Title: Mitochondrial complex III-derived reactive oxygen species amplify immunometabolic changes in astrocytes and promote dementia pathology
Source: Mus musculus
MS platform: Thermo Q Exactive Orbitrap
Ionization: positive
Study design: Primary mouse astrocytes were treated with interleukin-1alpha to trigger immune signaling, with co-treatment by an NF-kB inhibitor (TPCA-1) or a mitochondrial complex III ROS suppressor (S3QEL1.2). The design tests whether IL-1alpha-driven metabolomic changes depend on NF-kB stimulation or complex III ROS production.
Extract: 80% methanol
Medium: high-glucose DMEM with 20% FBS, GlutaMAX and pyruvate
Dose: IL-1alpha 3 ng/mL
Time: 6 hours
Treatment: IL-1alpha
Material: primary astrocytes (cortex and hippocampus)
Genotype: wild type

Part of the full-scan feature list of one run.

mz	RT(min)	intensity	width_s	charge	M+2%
477.879	14.22	4.9e4	27	-	-
281.938	14.22	4.2e4	28	-	-
412.894	14.22	3.2e4	31	-	-
212.953	14.29	6.4e4	13	-	-
271.053	14.31	4.6e4	12	-	-
438.854	14.31	4.0e4	50	-	-
249.071	14.33	2.5e5	13	1	-
262.897	14.33	3.3e4	10	-	-
329.962	14.33	3.0e4	9	-	-
386.912	14.35	4.4e4	13	-	-
702.897	14.37	1.7e5	19	-	-
704.898	14.37	4.2e4	18	-	-
310.920	14.37	3.2e4	11	-	-
168.989	14.40	1.5e5	13	-	-
190.971	14.40	1.0e5	13	-	-
210.016	14.40	6.2e4	13	-	-
822.845	14.40	3.3e4	20	-	-
772.903	14.40	3.2e4	9	-	-
114.066	14.42	3.7e5	10	-	-
604.920	14.42	3.0e5	18	1	16
104.107	14.42	3.0e5	10	-	-
444.031	14.42	1.9e5	19	1	-
309.129	14.42	1.7e5	6	-	-
199.001	14.42	1.5e5	6	-	-
180.086	14.42	1.4e5	5	-	-
541.981	14.42	6.7e4	16	-	-
186.016	14.42	5.7e4	13	-	-
181.014	14.42	5.1e4	19	-	-
282.118	14.42	4.9e4	5	-	-
127.050	14.42	4.5e4	248	-	-
117.102	14.42	4.5e4	299	-	-
140.082	14.42	3.8e4	183	-	-
564.997	14.44	1.5e5	16	1	-
724.877	14.44	9.2e4	22	-	-
528.941	14.44	6.1e4	22	-	-
569.953	14.44	5.1e4	17	-	-
703.899	14.44	4.7e4	20	-	-
674.925	14.44	4.5e4	10	-	-
192.005	14.44	2.9e4	11	-	-
524.955	14.46	2.1e5	15	1	16
626.903	14.46	1.3e5	20	1	18
990.912	14.46	4.4e4	10	-	-
257.932	14.46	4.2e4	14	-	-
746.852	14.46	4.0e4	22	-	-
775.211	14.46	3.5e4	17	-	-
621.941	14.48	1.3e5	15	1	24
300.973	14.48	1.2e5	19	-	-
719.915	14.48	1.1e5	14	1	24
133.028	14.48	8.2e4	11	-	-
120.102	14.48	8.1e4	263	-	-
431.890	14.48	7.2e4	14	-	-
436.845	14.48	5.6e4	13	-	-
195.036	14.48	4.8e4	19	-	-
202.997	14.48	4.5e4	15	-	-
256.927	14.48	3.8e4	18	-	-
248.021	14.48	3.7e4	5	-	-
528.923	14.48	2.9e4	20	-	-
239.139	14.50	2.5e5	197	-	-
244.023	14.50	1.8e5	16	1	18
137.983	14.50	9.9e4	13	-	-
374.941	14.50	9.8e4	13	-	-
252.977	14.50	4.7e4	11	-	-
158.912	14.50	3.7e4	20	-	-
243.026	14.50	3.2e4	34	-	-
179.009	14.50	3.1e4	11	-	-
448.908	14.50	3.0e4	6	-	-
453.863	14.50	2.9e4	6	-	-
142.938	14.52	2.3e5	19	-	-
506.959	14.52	2.0e5	29	-	-
262.887	14.52	9.2e4	16	-	-
338.030	14.52	4.8e4	14	-	-
139.988	14.52	3.3e4	18	-	-
183.965	14.54	1.7e5	19	-	-
357.923	14.54	1.3e5	20	1	19
414.873	14.54	7.3e4	19	-	-
278.909	14.54	4.9e4	26	-	-
379.895	14.54	4.7e4	11	-	-
204.123	14.54	3.8e4	250	-	-
164.920	14.54	3.1e4	24	-	-
379.906	14.61	4.8e4	24	-	-
224.128	14.61	3.1e4	215	-	-
436.856	14.63	3.9e4	22	-	-
247.093	14.65	2.0e5	133	-	-
723.892	14.65	6.6e4	20	-	-
546.987	14.67	2.9e5	15	1	11
603.937	14.67	2.5e5	17	1	14
522.987	14.69	2.0e5	17	1	-
701.913	14.69	1.3e5	15	-	-
625.919	14.69	6.3e4	14	-	-
507.960	14.71	1.0e5	17	-	-
527.941	14.71	8.5e4	15	-	-
189.134	14.71	6.6e4	22	-	-
565.981	14.71	3.2e4	17	-	-
233.149	14.71	2.9e4	24	-	-
115.086	14.73	2.7e5	29	-	-
264.053	14.73	6.1e4	15	-	-
365.049	14.73	5.3e4	13	-	-
310.008	14.76	3.2e4	17	-	-
118.082	14.78	5.7e4	96	-	-
697.987	14.78	3.1e4	11	-	-
530.917	14.80	4.0e4	15	-	-
230.990	14.80	3.1e4	12	-	-
354.006	14.82	2.6e5	18	1	14
256.030	14.82	1.1e5	17	-	-
508.934	14.82	5.3e4	17	-	-
274.040	14.82	5.3e4	18	-	-
210.061	14.82	3.3e4	12	-	-
407.030	14.82	3.2e4	10	-	-
315.067	14.82	3.0e4	21	-	-
275.024	14.84	2.4e5	17	1	15
410.957	14.84	1.4e5	18	1	14
432.939	14.84	1.1e5	17	1	-
297.006	14.84	9.5e4	18	-	-
375.988	14.84	6.4e4	21	-	-
334.962	14.84	4.9e4	17	-	-
312.980	14.84	3.1e4	18	-	-
357.933	14.86	1.9e5	57	-	-
236.998	14.86	1.4e5	19	-	-
261.120	14.86	3.0e4	58	-	-
384.966	14.86	3.0e4	36	-	-
322.992	14.88	6.2e4	28	-	-
477.879	14.88	3.4e4	49	-	-
420.929	14.88	3.3e4	53	-	-
161.121	14.90	5.7e4	13	-	-
456.839	14.90	3.4e4	48	-	-
118.083	14.93	4.6e4	36	-	-
714.725	14.93	3.1e4	22	-	-
163.107	14.95	3.9e4	26	-	-
181.028	14.97	8.7e4	37	-	-
222.055	14.97	4.0e4	43	-	-
161.123	14.99	5.3e4	16	-	-
779.425	14.99	4.0e4	23	-	-
399.889	14.99	3.1e4	52	-	-
183.110	15.01	2.2e5	21	1	-
414.884	15.01	1.3e5	49	1	-
306.075	15.01	4.6e4	30	-	-
460.835	15.01	3.2e4	44	-	-
436.866	15.03	8.2e4	48	-	-
281.074	15.03	4.1e4	19	-	-
243.118	15.03	3.1e4	23	-	-
714.558	15.06	4.1e4	19	-	-
412.894	15.08	4.6e4	59	-	-
458.847	15.10	7.2e4	43	-	-
162.125	15.10	6.4e4	22	-	-
161.121	15.10	6.4e4	21	-	-
779.700	15.10	4.1e4	57	-	-
281.938	15.10	3.8e4	48	-	-
302.980	15.10	3.7e4	58	-	-
285.009	15.10	3.5e4	55	-	-
439.882	15.10	2.9e4	41	-	-
379.915	15.12	1.4e5	50	-	-
340.062	15.12	1.1e5	35	-	-
161.134	15.12	6.0e4	22	-	-
401.897	15.12	3.4e4	44	-	-
259.956	15.12	3.3e4	58	-	-
341.959	15.12	3.1e4	54	-	-
300.983	15.14	2.4e5	61	-	-
240.924	15.14	8.2e4	50	-	-
380.857	15.14	5.5e4	44	-	-
300.891	15.14	4.7e4	45	-	-
284.959	15.16	4.3e4	39	-	-
359.930	15.16	3.4e4	46	-	-
499.861	15.16	3.1e4	44	-	-
266.966	15.16	3.1e4	170	-	-
128.953	15.16	3.0e4	40	-	-
424.101	15.18	2.3e5	14	1	-
243.983	15.18	1.3e5	49	-	-
262.906	15.18	1.1e5	44	-	-
434.985	15.21	1.4e5	18	-	-
779.608	15.21	5.1e4	12	-	-
446.083	15.21	3.7e4	13	-	-
301.984	15.21	3.1e4	63	-	-
322.965	15.23	8.6e4	44	-	-
452.011	15.23	5.1e4	18	-	-
456.966	15.23	3.8e4	17	-	-
322.915	15.23	3.7e4	43	-	-
183.974	15.25	1.0e5	59	-	-
779.517	15.25	3.8e4	26	-	-
372.035	15.27	1.5e5	19	-	-
247.003	15.29	3.9e4	52	-	-
299.949	15.31	3.0e4	55	-	-
714.641	15.34	5.0e4	6	-	-
586.058	15.34	3.8e4	14	-	-
487.213	15.34	3.4e4	25	-	-
510.077	15.34	3.1e4	13	-	-
488.094	15.36	2.4e5	14	1	-
331.944	15.38	3.3e4	66	-	-
643.943	15.40	2.2e5	17	1	18
741.919	15.40	9.4e4	15	1	-
586.993	15.42	1.8e5	17	1	-
665.925	15.42	6.2e4	15	1	-
545.981	15.42	5.6e4	17	-	-
563.977	15.44	3.5e5	17	1	16
562.993	15.44	1.4e5	18	1	-
545.964	15.44	1.3e5	21	1	-
581.003	15.44	9.4e4	18	1	-
763.902	15.44	5.4e4	17	-	-
264.053	15.44	4.6e4	15	-	-
326.163	15.44	4.2e4	22	-	-
152.056	15.44	3.1e4	24	-	-
585.959	15.47	4.8e4	14	-	-
347.142	15.47	4.3e4	26	-	-
605.986	15.47	3.1e4	14	-	-
105.074	15.49	5.8e4	198	-	-
588.991	15.49	3.2e4	14	-	-
223.082	15.49	3.0e4	55	-	-
325.160	15.51	2.9e5	27	-	-
358.029	15.51	5.4e4	17	-	-
341.003	15.53	1.4e5	24	-	-
362.985	15.53	4.7e4	18	-	-
790.047	15.57	3.7e4	18	-	-
147.104	15.59	1.8e5	24	-	-
692.070	15.59	5.2e4	19	-	-
487.108	15.59	3.1e4	27	-	-
246.109	15.62	3.2e4	58	-	-
104.082	15.64	5.3e4	53	-	-
463.012	15.66	1.3e5	34	-	-
189.134	15.66	8.5e4	18	-	-
670.102	15.66	4.5e4	23	-	-
164.143	15.66	3.8e4	314	-	-
147.106	15.68	3.6e5	15	-	-
425.014	15.68	5.2e4	37	-	-
269.056	15.68	4.5e4	32	-	-
163.107	15.68	3.1e4	20	-	-
147.126	15.70	5.5e4	24	-	-
329.068	15.70	4.4e4	27	-	-
535.112	15.70	3.0e4	14	-	-
147.117	15.72	3.5e5	19	-	-
234.077	15.72	1.5e5	174	-	-
511.138	15.72	1.0e5	22	-	-
267.071	15.72	9.4e4	29	-	-
147.066	15.72	5.0e4	14	-	-
373.321	15.72	3.8e4	356	-	-
311.035	15.72	3.5e4	33	-	-
600.072	15.72	3.3e4	16	-	-
363.046	15.72	3.0e4	30	-	-
413.164	15.74	2.2e5	18	1	-
365.035	15.74	1.8e5	32	-	-
315.187	15.74	1.7e5	20	1	-
89.060	15.74	6.3e4	326	-	-
513.128	15.74	6.0e4	20	-	-
340.189	15.74	5.5e4	18	-	-
74.023	15.74	5.0e4	18	-	-
308.217	15.74	4.5e4	24	-	-
399.144	15.74	4.1e4	25	-	-
131.083	15.74	4.0e4	18	-	-
625.004	15.74	3.8e4	20	-	-
72.081	15.76	1.1e5	37	-	-
581.040	15.76	1.0e5	19	-	-
101.107	15.76	6.6e4	20	-	-
337.169	15.76	5.8e4	20	-	-
367.032	15.76	3.5e4	16	-	-
136.021	15.76	3.0e4	246	-	-
415.152	15.76	2.9e4	9	-	-
727.145	15.78	3.5e5	15	1	7
89.107	15.78	2.2e5	32	-	-
293.218	15.78	2.1e5	16	1	-
422.035	15.78	2.0e5	16	1	-
130.081	15.78	9.9e4	14	-	-
327.079	15.78	8.8e4	30	-	-
146.165	15.78	8.1e4	52	-	-
435.146	15.78	7.5e4	20	-	-
779.427	15.78	4.4e4	28	-	-
158.165	15.78	4.2e4	71	-	-
511.155	15.78	3.2e4	14	-	-
213.159	15.78	3.0e4	219	-	-
609.117	15.78	2.9e4	24	-	-
405.008	15.80	3.0e5	18	1	-
191.076	15.80	2.4e5	28	-	-
147.120	15.80	2.0e5	19	-	-
749.128	15.80	1.1e5	16	1	-
603.024	15.80	1.1e5	20	-	-
130.091	15.80	8.6e4	22	-	-
102.091	15.80	7.1e4	362	-	-
873.251	15.80	6.6e4	11	-	-
483.003	15.80	4.1e4	39	-	-
130.093	15.80	3.8e4	20	-	-
225.089	15.80	3.3e4	19	-	-
533.123	15.83	6.7e4	22	-	-
231.100	15.83	6.4e4	24	-	-
275.207	15.83	6.2e4	22	-	-
291.112	15.83	4.9e4	25	-	-
159.113	15.83	3.4e4	247	-	-
251.085	15.85	1.1e5	32	-	-
85.084	15.85	3.8e4	22	-	-
130.081	15.87	7.9e4	16	-	-
112.076	15.87	5.8e4	38	-	-
267.058	15.89	2.8e5	33	1	-
289.053	15.89	1.5e5	29	-	-
387.017	15.89	1.1e5	37	-	-
387.030	15.89	1.0e5	34	-	-
130.082	15.89	5.5e4	6	-	-
230.103	15.89	4.7e4	23	-	-
406.062	15.89	3.5e4	36	-	-
147.139	15.89	3.1e4	11	-	-
461.023	15.89	3.1e4	30	-	-
250.037	15.91	1.4e5	19	-	-
289.040	15.91	1.0e5	38	-	-
321.221	15.93	1.1e5	25	-	-
486.981	15.93	3.6e4	34	-	-
366.037	15.93	2.9e4	29	-	-
115.095	15.95	8.0e4	375	-	-
168.123	15.95	3.5e4	322	-	-
408.999	15.95	3.2e4	41	-	-
465.000	15.95	3.1e4	29	-	-
484.994	16.00	7.4e4	42	-	-
504.982	16.00	3.8e4	18	-	-
130.159	16.02	2.9e5	416	-	-
132.077	16.02	2.1e5	5	-	-
114.066	16.02	1.9e5	8	-	-
258.109	16.02	1.3e5	6	-	-
181.162	16.02	7.3e4	362	-	-
195.036	16.02	5.1e4	5	-	-
100.112	16.02	3.2e4	251	-	-
182.081	16.02	2.9e4	6	-	-
123.040	16.04	3.0e4	97	-	-
158.092	16.06	3.4e5	9	-	-
203.183	16.06	4.6e4	333	-	-
149.059	16.12	3.2e4	218	-	-
175.109	16.14	2.0e5	24	-	-
302.980	16.14	3.3e4	8	-	-
154.086	16.14	3.0e4	217	-	-
73.063	16.14	3.0e4	23	-	-
70.065	16.16	1.2e5	10	-	-
207.081	16.16	7.4e4	38	-	-
184.045	16.19	1.3e5	202	1	-
204.044	16.19	7.5e4	120	-	-
129.054	16.19	2.9e4	307	-	-
386.206	16.21	1.3e5	25	-	-
142.035	16.21	8.0e4	193	-	-
187.037	16.21	4.1e4	132	-	-
175.129	16.23	2.2e5	27	-	-
336.091	16.23	1.2e5	28	-	-
198.103	16.23	6.1e4	27	-	-
415.036	16.23	5.7e4	24	-	-
221.017	16.23	3.7e4	103	-	-
116.143	16.25	6.5e4	356	-	-
371.199	16.25	3.1e4	10	-	-
219.082	16.27	1.4e5	24	-	-
355.085	16.27	7.5e4	25	-	-
157.108	16.27	6.9e4	27	-	-
513.000	16.27	5.3e4	29	-	-
149.023	16.27	4.7e4	164	-	-
114.102	16.27	4.2e4	27	-	-
171.095	16.27	3.9e4	309	-	-
399.049	16.27	3.1e4	15	-	-
349.230	16.29	1.7e5	16	-	-
317.059	16.29	1.7e5	24	-	-
257.109	16.29	1.6e5	24	-	-
279.091	16.29	1.3e5	22	-	-
295.065	16.29	1.0e5	28	-	-
491.018	16.29	7.8e4	24	-	-
371.212	16.29	7.7e4	15	-	-
112.087	16.29	6.8e4	299	-	-
213.074	16.29	5.8e4	19	-	-
150.112	16.29	4.3e4	363	-	-
165.066	16.29	4.1e4	40	-	-
469.189	16.29	3.7e4	14	-	-
157.097	16.29	3.5e4	253	-	-
437.005	16.29	3.1e4	19	-	-
295.077	16.31	3.3e5	27	1	-
317.047	16.31	1.3e5	27	-	-
175.105	16.31	1.1e5	22	-	-
175.136	16.31	9.5e4	13	-	-
415.023	16.31	9.5e4	25	-	-
227.069	16.31	6.3e4	270	-	-
253.096	16.31	5.6e4	27	-	-
172.133	16.31	3.6e4	248	-	-
202.122	16.31	3.5e4	336	-	-
907.025	16.31	3.2e4	11	-	-
534.982	16.31	3.0e4	23	-	-
70.065	16.33	1.5e5	11	-	-
393.041	16.33	1.4e5	25	-	-
259.190	16.33	4.7e4	362	-	-
117.074	16.33	3.2e4	36	-	-
469.175	16.33	3.0e4	13	-	-
357.074	16.35	3.0e4	25	-	-
88.112	16.38	2.7e5	416	-	-
298.135	16.38	6.2e4	25	-	-
175.057	16.38	4.5e4	28	-	-
373.054	16.38	3.3e4	25	-	-
511.010	16.38	3.2e4	15	-	-
74.096	16.40	1.8e5	379	-	-
176.139	16.40	4.6e4	87	-	-
102.066	16.40	3.6e4	48	-	-
318.048	16.40	3.0e4	22	-	-
901.928	16.42	3.6e4	14	-	-
118.082	16.44	6.2e4	47	-	-
155.081	16.44	4.6e4	187	-	-
199.001	16.44	4.6e4	9	-	-
180.086	16.44	3.3e4	9	-	-
195.036	16.44	3.2e4	10	-	-
363.941	16.50	3.1e4	78	-	-
166.107	16.52	6.2e4	313	-	-
285.009	16.52	4.8e4	91	-	-
131.162	16.52	3.3e4	253	-	-
414.884	16.59	6.0e4	91	-	-
401.897	16.59	4.3e4	68	-	-
300.983	16.61	2.0e5	100	1	14
423.949	16.61	3.3e4	73	-	-
